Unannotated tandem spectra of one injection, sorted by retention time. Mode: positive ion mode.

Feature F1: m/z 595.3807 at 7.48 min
pic 115.0401 / 129
pic 184.0740 / 391
pic 259.1165 / 143
pic 294.1890 / 135
pic 312.3542 / 123
pic 319.2236 / 268
pic 322.1687 / 131
pic 339.1454 / 121
pic 343.1731 / 169
pic 405.2572 / 125
pic 500.6612 / 143
pic 532.3124 / 123
pic 533.3770 / 143
pic 595.3813 / 999

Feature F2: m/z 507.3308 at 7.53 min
pic 129.0540 / 90
pic 142.0643 / 88
pic 163.9465 / 86
pic 164.9253 / 90
pic 184.1037 / 81
pic 226.1201 / 90
pic 232.0773 / 78
pic 259.1135 / 86
pic 317.1082 / 93
pic 317.1861 / 77
pic 335.2400 / 80
pic 381.2652 / 90
pic 413.2035 / 84
pic 507.3295 / 999

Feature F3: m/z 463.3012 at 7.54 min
pic 136.0799 / 107
pic 140.9954 / 168
pic 164.0483 / 123
pic 170.0290 / 114
pic 171.0570 / 127
pic 193.1230 / 107
pic 263.0804 / 114
pic 269.0529 / 121
pic 293.1979 / 141
pic 294.3086 / 107
pic 302.1421 / 141
pic 384.2597 / 139
pic 403.2232 / 118
pic 463.3035 / 999

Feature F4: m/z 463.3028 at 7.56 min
pic 62.0394 / 102
pic 109.1000 / 96
pic 186.0887 / 107
pic 191.0210 / 113
pic 209.0837 / 96
pic 215.0884 / 115
pic 249.1259 / 117
pic 294.3189 / 109
pic 310.1732 / 98
pic 353.1246 / 98
pic 357.1667 / 102
pic 377.1929 / 109
pic 378.1858 / 100
pic 463.3021 / 999

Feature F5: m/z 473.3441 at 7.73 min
pic 105.0723 / 68
pic 175.0656 / 42
pic 177.0252 / 55
pic 184.0710 / 84
pic 190.1590 / 45
pic 191.0207 / 49
pic 212.1268 / 49
pic 254.9225 / 45
pic 273.7649 / 42
pic 301.1646 / 58
pic 388.2323 / 42
pic 393.1161 / 42
pic 428.3300 / 42
pic 473.3437 / 999

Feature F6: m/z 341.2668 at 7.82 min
pic 79.0553 / 168
pic 93.0681 / 110
pic 107.0521 / 86
pic 128.0624 / 81
pic 135.0777 / 96
pic 137.1324 / 94
pic 172.9603 / 78
pic 253.2278 / 102
pic 260.1066 / 81
pic 268.8737 / 102
pic 280.2267 / 107
pic 286.1980 / 99
pic 296.2919 / 86
pic 341.2674 / 999

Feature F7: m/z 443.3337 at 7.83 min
pic 109.1021 / 133
pic 132.1047 / 114
pic 165.0906 / 193
pic 166.9457 / 116
pic 173.0779 / 122
pic 177.1314 / 114
pic 181.0498 / 120
pic 313.1104 / 112
pic 322.2548 / 114
pic 345.2278 / 116
pic 368.1560 / 112
pic 385.1919 / 143
pic 427.4057 / 112
pic 443.3362 / 999

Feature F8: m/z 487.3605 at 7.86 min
pic 95.0112 / 75
pic 129.0678 / 63
pic 154.1211 / 87
pic 168.0392 / 60
pic 172.0545 / 79
pic 177.1104 / 70
pic 193.0874 / 63
pic 241.0415 / 64
pic 243.1602 / 87
pic 266.8633 / 60
pic 301.2345 / 64
pic 315.2036 / 91
pic 325.8513 / 90
pic 487.3604 / 999

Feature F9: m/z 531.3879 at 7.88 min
pic 95.0886 / 92
pic 107.9672 / 107
pic 143.0163 / 111
pic 148.8171 / 111
pic 161.0224 / 100
pic 161.0905 / 99
pic 164.9340 / 128
pic 185.9856 / 111
pic 236.8775 / 93
pic 276.0460 / 97
pic 293.2047 / 105
pic 324.8791 / 123
pic 475.1443 / 105
pic 531.3834 / 999

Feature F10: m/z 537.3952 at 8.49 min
pic 116.0208 / 34
pic 133.0828 / 33
pic 145.0103 / 34
pic 148.0687 / 36
pic 243.1443 / 31
pic 286.1459 / 32
pic 293.1320 / 31
pic 320.2664 / 33
pic 323.2258 / 37
pic 335.1779 / 33
pic 404.1936 / 31
pic 410.2629 / 31
pic 462.3109 / 34
pic 537.3939 / 999

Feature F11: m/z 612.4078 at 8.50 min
pic 115.0742 / 775
pic 117.0910 / 999
pic 137.1044 / 744
pic 176.1352 / 632
pic 215.1523 / 663
pic 226.1618 / 724
pic 229.0077 / 673
pic 244.1745 / 632
pic 264.8533 / 663
pic 307.2635 / 673
pic 319.2604 / 663
pic 353.2643 / 887
pic 565.3782 / 765
pic 603.3862 / 652

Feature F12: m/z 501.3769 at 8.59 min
pic 89.0602 / 67
pic 119.0868 / 67
pic 125.1082 / 72
pic 196.0710 / 91
pic 198.0859 / 62
pic 223.0618 / 70
pic 236.1657 / 59
pic 241.0725 / 78
pic 256.2835 / 64
pic 267.1331 / 55
pic 270.2448 / 58
pic 494.3577 / 65
pic 499.4225 / 58
pic 501.3772 / 999

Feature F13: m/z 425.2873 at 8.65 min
pic 93.0719 / 29
pic 107.9652 / 28
pic 142.9447 / 31
pic 165.0913 / 47
pic 184.0713 / 25
pic 204.2116 / 29
pic 264.2657 / 26
pic 319.8611 / 35
pic 333.2862 / 27
pic 371.2670 / 27
pic 405.3216 / 28
pic 407.2168 / 27
pic 423.2521 / 26
pic 425.2878 / 999

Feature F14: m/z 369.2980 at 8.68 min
pic 86.0948 / 60
pic 99.0603 / 68
pic 110.1052 / 101
pic 162.1443 / 67
pic 191.0072 / 62
pic 195.1754 / 58
pic 231.0930 / 67
pic 263.0481 / 62
pic 289.2899 / 66
pic 295.2744 / 74
pic 324.3287 / 457
pic 324.3777 / 68
pic 350.3248 / 70
pic 369.2965 / 999

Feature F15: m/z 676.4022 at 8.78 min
pic 86.0948 / 130
pic 165.0605 / 145
pic 184.0725 / 237
pic 195.1114 / 152
pic 262.1814 / 130
pic 277.2130 / 139
pic 306.1655 / 562
pic 333.2757 / 130
pic 420.2599 / 156
pic 526.3488 / 135
pic 537.3967 / 243
pic 616.3803 / 187
pic 633.3416 / 159
pic 676.4033 / 999

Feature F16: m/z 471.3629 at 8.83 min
pic 94.0698 / 100
pic 99.0841 / 151
pic 123.1170 / 122
pic 171.0622 / 100
pic 191.0951 / 110
pic 228.1032 / 134
pic 251.1379 / 130
pic 270.0776 / 155
pic 307.1044 / 108
pic 335.2690 / 124
pic 359.1340 / 94
pic 454.4334 / 118
pic 469.3999 / 110
pic 471.3661 / 999

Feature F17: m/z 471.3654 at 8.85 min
pic 88.9719 / 80
pic 133.0614 / 87
pic 135.0430 / 84
pic 156.0617 / 111
pic 164.9355 / 94
pic 171.0596 / 109
pic 190.1044 / 82
pic 205.1330 / 77
pic 300.7926 / 87
pic 302.1939 / 106
pic 311.2768 / 90
pic 321.2206 / 80
pic 350.2615 / 84
pic 471.3628 / 999

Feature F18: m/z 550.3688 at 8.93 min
pic 189.1260 / 177
pic 225.0710 / 237
pic 276.1600 / 185
pic 313.1298 / 144
pic 322.1577 / 256
pic 327.2214 / 157
pic 327.2502 / 198
pic 350.9633 / 168
pic 371.0982 / 222
pic 378.2265 / 547
pic 399.2315 / 230
pic 434.2938 / 157
pic 548.3343 / 207
pic 550.3694 / 999

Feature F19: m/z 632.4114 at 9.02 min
pic 83.0475 / 71
pic 171.1114 / 91
pic 308.1573 / 112
pic 337.2735 / 81
pic 402.2599 / 89
pic 460.2645 / 169
pic 469.3853 / 73
pic 520.2886 / 138
pic 521.3021 / 76
pic 572.3922 / 152
pic 573.3923 / 120
pic 629.4015 / 91
pic 630.1185 / 75
pic 632.4100 / 999

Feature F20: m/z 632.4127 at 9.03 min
pic 269.1053 / 94
pic 348.1364 / 66
pic 402.2627 / 68
pic 408.1591 / 66
pic 458.2574 / 72
pic 460.2640 / 356
pic 520.2880 / 75
pic 572.3881 / 370
pic 573.4012 / 96
pic 574.3582 / 67
pic 575.3730 / 79
pic 576.3862 / 63
pic 630.4009 / 141
pic 632.4137 / 999

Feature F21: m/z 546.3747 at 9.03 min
pic 144.0135 / 105
pic 189.0558 / 106
pic 225.0770 / 276
pic 261.1360 / 111
pic 276.1598 / 196
pic 289.1338 / 101
pic 304.1191 / 102
pic 304.1513 / 105
pic 322.1243 / 150
pic 332.2241 / 109
pic 377.1910 / 234
pic 434.2526 / 237
pic 435.2540 / 116
pic 546.3766 / 999

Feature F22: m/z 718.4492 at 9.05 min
pic 131.0692 / 55
pic 308.1630 / 64
pic 332.1458 / 63
pic 334.1592 / 62
pic 347.1913 / 63
pic 546.3018 / 121
pic 547.3076 / 75
pic 606.3232 / 81
pic 657.6121 / 64
pic 658.4269 / 157
pic 662.4177 / 62
pic 715.4564 / 168
pic 716.4411 / 63
pic 718.4475 / 999

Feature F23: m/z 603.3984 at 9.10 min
pic 201.1299 / 133
pic 215.1051 / 128
pic 265.0606 / 158
pic 274.1509 / 144
pic 325.2147 / 197
pic 334.1328 / 174
pic 361.2093 / 145
pic 473.2572 / 131
pic 491.2693 / 185
pic 542.3350 / 150
pic 543.3721 / 387
pic 544.3848 / 252
pic 545.3784 / 134
pic 603.3990 / 999

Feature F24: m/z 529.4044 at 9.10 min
pic 89.0056 / 153
pic 115.0210 / 110
pic 143.0146 / 214
pic 154.0592 / 112
pic 180.8893 / 102
pic 211.0544 / 104
pic 236.1042 / 106
pic 287.1234 / 118
pic 335.2583 / 118
pic 355.2533 / 114
pic 360.2577 / 118
pic 367.2068 / 104
pic 498.9908 / 124
pic 529.4091 / 999

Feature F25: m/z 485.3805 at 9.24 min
pic 125.0967 / 60
pic 161.0929 / 61
pic 179.1715 / 76
pic 182.9536 / 63
pic 202.1628 / 56
pic 235.2525 / 89
pic 255.2497 / 72
pic 256.2701 / 58
pic 258.9949 / 72
pic 308.1666 / 64
pic 367.3359 / 59
pic 413.2961 / 71
pic 483.3950 / 84
pic 485.3842 / 999

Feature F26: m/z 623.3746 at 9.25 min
pic 111.1149 / 176
pic 163.1430 / 165
pic 193.0928 / 168
pic 239.0868 / 257
pic 252.0963 / 162
pic 345.1942 / 179
pic 364.1881 / 165
pic 367.1988 / 162
pic 381.2970 / 273
pic 383.1770 / 173
pic 421.2579 / 284
pic 501.2931 / 173
pic 621.3668 / 309
pic 623.3774 / 999

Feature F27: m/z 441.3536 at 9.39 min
pic 55.9718 / 134
pic 99.0447 / 145
pic 107.0810 / 123
pic 111.0753 / 121
pic 125.0236 / 119
pic 158.9659 / 155
pic 167.0358 / 123
pic 169.1181 / 123
pic 191.1064 / 136
pic 213.1216 / 158
pic 264.9509 / 132
pic 306.2823 / 121
pic 439.3279 / 147
pic 441.3550 / 999

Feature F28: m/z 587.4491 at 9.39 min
pic 124.0919 / 103
pic 140.0672 / 122
pic 184.8852 / 101
pic 206.0768 / 97
pic 280.1803 / 95
pic 287.1810 / 94
pic 295.1656 / 92
pic 307.1840 / 109
pic 329.1393 / 120
pic 367.1196 / 133
pic 449.2875 / 100
pic 486.3637 / 100
pic 492.1148 / 97
pic 587.4476 / 999

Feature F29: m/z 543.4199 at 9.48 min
pic 135.0129 / 122
pic 151.0832 / 101
pic 184.0658 / 200
pic 185.0762 / 114
pic 186.0817 / 117
pic 225.0719 / 176
pic 234.1015 / 101
pic 240.1222 / 208
pic 258.1830 / 115
pic 370.2683 / 109
pic 405.2853 / 158
pic 454.1367 / 124
pic 541.5385 / 147
pic 543.4222 / 999

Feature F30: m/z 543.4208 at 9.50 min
pic 174.0791 / 88
pic 183.0658 / 169
pic 183.1016 / 97
pic 184.8839 / 91
pic 195.1003 / 98
pic 207.0667 / 103
pic 240.1216 / 114
pic 240.1992 / 91
pic 258.1322 / 287
pic 264.1517 / 95
pic 370.2589 / 165
pic 434.2524 / 98
pic 482.3814 / 266
pic 543.4229 / 999

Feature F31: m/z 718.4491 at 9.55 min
pic 117.0903 / 225
pic 184.0746 / 126
pic 233.1724 / 141
pic 287.2136 / 121
pic 288.1610 / 186
pic 300.7815 / 121
pic 306.1806 / 160
pic 314.1622 / 130
pic 334.1704 / 167
pic 389.2454 / 152
pic 658.4269 / 170
pic 686.0717 / 138
pic 716.4338 / 423
pic 718.4451 / 999

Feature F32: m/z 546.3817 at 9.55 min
pic 139.0750 / 158
pic 167.0700 / 340
pic 183.0659 / 194
pic 185.0808 / 408
pic 225.0735 / 175
pic 265.1440 / 125
pic 376.1799 / 137
pic 432.2339 / 117
pic 434.2426 / 230
pic 437.2114 / 250
pic 543.4243 / 317
pic 544.3602 / 310
pic 544.4241 / 418
pic 546.3764 / 999

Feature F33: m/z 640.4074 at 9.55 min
pic 87.0436 / 247
pic 117.1065 / 237
pic 142.8327 / 247
pic 200.1258 / 467
pic 203.1295 / 247
pic 321.2140 / 230
pic 363.2852 / 309
pic 415.2375 / 223
pic 452.2612 / 220
pic 577.3937 / 237
pic 637.3863 / 999
pic 638.3941 / 443
pic 638.4309 / 240
pic 640.4077 / 917

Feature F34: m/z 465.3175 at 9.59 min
pic 80.9523 / 137
pic 113.0679 / 124
pic 165.0538 / 169
pic 181.1646 / 111
pic 183.0665 / 119
pic 195.1030 / 117
pic 223.0555 / 119
pic 239.0268 / 111
pic 242.0821 / 120
pic 351.1705 / 142
pic 353.1935 / 176
pic 461.9815 / 115
pic 463.3014 / 223
pic 465.3177 / 999

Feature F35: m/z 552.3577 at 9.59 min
pic 121.0645 / 379
pic 137.0586 / 427
pic 149.0609 / 525
pic 165.0546 / 891
pic 183.0627 / 728
pic 221.0438 / 860
pic 239.0587 / 718
pic 439.2288 / 396
pic 489.3133 / 417
pic 492.3382 / 539
pic 549.3427 / 999
pic 550.3370 / 498
pic 550.6237 / 934
pic 552.3541 / 626

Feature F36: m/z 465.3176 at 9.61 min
pic 97.0289 / 145
pic 98.1030 / 136
pic 155.0153 / 126
pic 163.0109 / 132
pic 167.0019 / 128
pic 190.9108 / 147
pic 244.8549 / 117
pic 278.1369 / 119
pic 335.3232 / 117
pic 352.1809 / 141
pic 353.1991 / 266
pic 391.1400 / 134
pic 463.3040 / 205
pic 465.3157 / 999

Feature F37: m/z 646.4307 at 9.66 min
pic 176.1456 / 74
pic 241.1164 / 157
pic 262.1427 / 185
pic 280.1566 / 307
pic 292.1519 / 90
pic 347.2430 / 74
pic 391.2069 / 79
pic 474.2839 / 232
pic 533.3244 / 107
pic 568.4180 / 79
pic 586.4062 / 231
pic 590.3996 / 106
pic 644.4098 / 209
pic 646.4280 / 999

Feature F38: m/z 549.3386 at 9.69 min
pic 165.0538 / 182
pic 183.0658 / 504
pic 240.1222 / 202
pic 293.1720 / 351
pic 294.1718 / 355
pic 295.1897 / 323
pic 311.2976 / 170
pic 376.1924 / 402
pic 437.2226 / 422
pic 489.3189 / 315
pic 490.3219 / 202
pic 546.3775 / 299
pic 547.3743 / 301
pic 549.3386 / 999

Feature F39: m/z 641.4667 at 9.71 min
pic 176.1377 / 158
pic 188.1405 / 133
pic 234.1469 / 574
pic 260.1270 / 205
pic 262.1439 / 275
pic 278.1392 / 227
pic 280.1536 / 999
pic 281.1537 / 214
pic 403.2771 / 164
pic 472.2665 / 142
pic 477.3179 / 740
pic 478.3208 / 191
pic 586.4125 / 134
pic 639.4228 / 199

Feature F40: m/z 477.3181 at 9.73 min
pic 101.0566 / 130
pic 120.0941 / 162
pic 153.0541 / 463
pic 154.1627 / 130
pic 162.9120 / 140
pic 182.1237 / 130
pic 184.0792 / 138
pic 219.1705 / 136
pic 329.1601 / 144
pic 340.2004 / 126
pic 365.1922 / 573
pic 451.2731 / 124
pic 469.1228 / 126
pic 477.3189 / 999

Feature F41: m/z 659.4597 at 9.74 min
pic 132.0954 / 182
pic 371.1632 / 224
pic 379.2878 / 165
pic 488.3219 / 196
pic 502.3082 / 182
pic 577.4580 / 515
pic 578.4730 / 224
pic 599.4355 / 999
pic 599.5475 / 226
pic 600.4374 / 241
pic 601.4453 / 277
pic 656.3685 / 268
pic 657.3756 / 302
pic 659.4590 / 866

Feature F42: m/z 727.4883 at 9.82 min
pic 87.0417 / 245
pic 305.1397 / 210
pic 343.2034 / 210
pic 361.2134 / 409
pic 362.2104 / 305
pic 379.2216 / 317
pic 388.2425 / 372
pic 560.3949 / 650
pic 561.3870 / 407
pic 563.3494 / 252
pic 672.4329 / 217
pic 685.4363 / 696
pic 686.4307 / 470
pic 727.4810 / 999

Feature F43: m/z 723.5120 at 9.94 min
pic 333.2502 / 101
pic 334.2288 / 111
pic 337.1011 / 184
pic 361.2147 / 199
pic 413.2672 / 311
pic 414.2734 / 165
pic 417.2621 / 114
pic 477.3211 / 136
pic 663.4678 / 115
pic 664.4443 / 106
pic 664.4985 / 155
pic 685.4354 / 999
pic 686.4352 / 530
pic 720.9694 / 122

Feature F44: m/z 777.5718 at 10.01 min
pic 55.0741 / 143
pic 117.0932 / 178
pic 140.1495 / 130
pic 184.0747 / 592
pic 203.1253 / 189
pic 281.0160 / 126
pic 287.1809 / 166
pic 341.2947 / 136
pic 409.1891 / 128
pic 463.0898 / 132
pic 584.4339 / 141
pic 613.3130 / 151
pic 756.5615 / 193
pic 777.5699 / 999

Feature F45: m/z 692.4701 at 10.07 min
pic 203.1251 / 88
pic 284.1522 / 90
pic 340.2170 / 80
pic 408.1948 / 94
pic 495.2899 / 95
pic 498.3476 / 167
pic 580.3448 / 75
pic 610.4672 / 157
pic 611.4733 / 126
pic 632.4444 / 171
pic 633.4540 / 164
pic 689.5201 / 707
pic 690.5208 / 368
pic 692.4703 / 999

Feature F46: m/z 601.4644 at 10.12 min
pic 133.0910 / 62
pic 142.9445 / 59
pic 205.1868 / 56
pic 295.1853 / 65
pic 330.1562 / 55
pic 376.1121 / 57
pic 401.2413 / 55
pic 421.2627 / 76
pic 423.2643 / 60
pic 598.3107 / 54
pic 599.3663 / 54
pic 599.4246 / 57
pic 599.4440 / 56
pic 601.4657 / 999

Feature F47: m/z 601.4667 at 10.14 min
pic 124.0962 / 55
pic 133.8469 / 46
pic 172.0883 / 44
pic 177.0759 / 48
pic 180.1069 / 47
pic 210.0824 / 52
pic 285.1666 / 46
pic 359.1759 / 46
pic 421.2637 / 61
pic 518.4080 / 47
pic 557.3394 / 45
pic 569.3182 / 45
pic 581.5060 / 51
pic 601.4656 / 999

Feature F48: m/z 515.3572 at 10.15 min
pic 101.0608 / 77
pic 133.0890 / 85
pic 205.1560 / 56
pic 214.0395 / 67
pic 260.1772 / 73
pic 303.2007 / 85
pic 341.2982 / 65
pic 402.7727 / 59
pic 426.7855 / 57
pic 455.3480 / 75
pic 512.5004 / 72
pic 513.4121 / 999
pic 513.4848 / 146
pic 515.3575 / 347

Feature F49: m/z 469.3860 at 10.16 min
pic 111.1171 / 52
pic 137.1348 / 38
pic 151.0810 / 50
pic 177.1603 / 41
pic 239.1440 / 37
pic 253.1868 / 48
pic 266.2595 / 42
pic 333.3213 / 36
pic 348.2558 / 44
pic 357.1406 / 36
pic 441.8018 / 45
pic 466.5363 / 83
pic 467.3343 / 69
pic 469.3881 / 999

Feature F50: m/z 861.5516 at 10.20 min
pic 415.1755 / 999
pic 471.2371 / 968
pic 472.2403 / 307
pic 527.3003 / 993
pic 528.3025 / 263
pic 563.2294 / 214
pic 581.2363 / 433
pic 619.2928 / 287
pic 637.2961 / 211
pic 675.3505 / 270
pic 693.3614 / 185
pic 731.4160 / 168
pic 732.4145 / 191
pic 861.5515 / 311

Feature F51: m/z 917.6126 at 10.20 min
pic 415.1738 / 677
pic 416.1788 / 212
pic 471.2395 / 639
pic 472.2403 / 274
pic 527.3013 / 999
pic 528.3032 / 402
pic 581.2375 / 630
pic 619.2890 / 294
pic 637.3005 / 535
pic 638.3007 / 176
pic 675.3541 / 189
pic 693.3623 / 295
pic 731.4158 / 191
pic 732.4144 / 163

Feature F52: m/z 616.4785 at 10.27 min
pic 161.9899 / 280
pic 246.1571 / 275
pic 255.1640 / 266
pic 259.1710 / 395
pic 286.1809 / 342
pic 296.2615 / 280
pic 345.2162 / 311
pic 359.1566 / 271
pic 368.9723 / 271
pic 373.2152 / 271
pic 503.4363 / 293
pic 547.3272 / 293
pic 599.5081 / 275
pic 616.4800 / 999

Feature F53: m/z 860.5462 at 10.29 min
pic 73.0275 / 121
pic 193.1173 / 99
pic 316.1954 / 100
pic 378.1905 / 162
pic 415.1711 / 235
pic 415.2341 / 119
pic 471.2328 / 116
pic 490.2590 / 100
pic 528.2880 / 102
pic 561.3110 / 100
pic 581.2348 / 123
pic 591.4024 / 133
pic 631.4170 / 109
pic 860.5515 / 999

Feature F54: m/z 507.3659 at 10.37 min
pic 90.9743 / 117
pic 136.0892 / 117
pic 140.9601 / 106
pic 184.8868 / 209
pic 212.0635 / 108
pic 284.9886 / 104
pic 371.2213 / 117
pic 373.1541 / 104
pic 395.2349 / 151
pic 396.2421 / 142
pic 458.3705 / 106
pic 493.0894 / 106
pic 505.3516 / 209
pic 507.3663 / 999

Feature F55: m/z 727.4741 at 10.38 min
pic 87.0437 / 113
pic 115.0743 / 107
pic 120.1074 / 138
pic 146.0223 / 130
pic 159.0961 / 123
pic 175.1317 / 113
pic 200.1219 / 118
pic 563.8247 / 113
pic 685.4348 / 999
pic 686.4380 / 546
pic 687.4344 / 199
pic 688.4620 / 112
pic 725.5060 / 182
pic 727.4663 / 254

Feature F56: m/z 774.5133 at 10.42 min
pic 184.0747 / 139
pic 277.1038 / 142
pic 286.1539 / 119
pic 303.1206 / 121
pic 334.1683 / 115
pic 480.9202 / 107
pic 576.0916 / 130
pic 649.3854 / 112
pic 714.5118 / 344
pic 763.7135 / 113
pic 770.5402 / 133
pic 771.0207 / 110
pic 772.4881 / 285
pic 774.5126 / 999

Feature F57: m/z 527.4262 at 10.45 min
pic 105.0703 / 105
pic 126.0791 / 96
pic 135.0035 / 87
pic 149.0037 / 88
pic 163.8317 / 97
pic 181.0976 / 97
pic 209.0776 / 93
pic 212.1239 / 99
pic 218.9292 / 88
pic 299.1588 / 90
pic 373.0881 / 93
pic 385.1816 / 96
pic 508.4167 / 100
pic 527.4249 / 999

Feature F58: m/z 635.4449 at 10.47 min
pic 89.0637 / 143
pic 125.1367 / 134
pic 184.8811 / 117
pic 184.9000 / 137
pic 223.1465 / 112
pic 281.0721 / 112
pic 386.0657 / 110
pic 520.3550 / 141
pic 521.3113 / 280
pic 522.3173 / 155
pic 523.3245 / 412
pic 632.4447 / 126
pic 633.4313 / 771
pic 635.4447 / 999

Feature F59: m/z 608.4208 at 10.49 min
pic 126.1014 / 151
pic 195.0724 / 162
pic 233.0744 / 168
pic 239.0563 / 374
pic 240.0535 / 153
pic 257.0681 / 254
pic 282.3131 / 188
pic 441.0199 / 170
pic 471.3124 / 173
pic 493.2650 / 170
pic 605.4035 / 999
pic 606.4123 / 522
pic 606.4940 / 186
pic 608.4199 / 970

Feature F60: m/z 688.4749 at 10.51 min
pic 262.1447 / 260
pic 308.1470 / 171
pic 514.3171 / 175
pic 610.4495 / 157
pic 626.4514 / 196
pic 627.4599 / 184
pic 632.4528 / 223
pic 632.5622 / 151
pic 684.9272 / 155
pic 685.4321 / 532
pic 685.5287 / 153
pic 686.4528 / 574
pic 686.5547 / 153
pic 688.4741 / 999

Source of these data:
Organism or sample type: Mus musculus
Acquired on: maXis
Sample: extract: ethanol-water (9:1); method: extraction ethanol-water (9:1); C18 positive ESI; genotype: specific pathogen free; health: healthy; sex: female
Data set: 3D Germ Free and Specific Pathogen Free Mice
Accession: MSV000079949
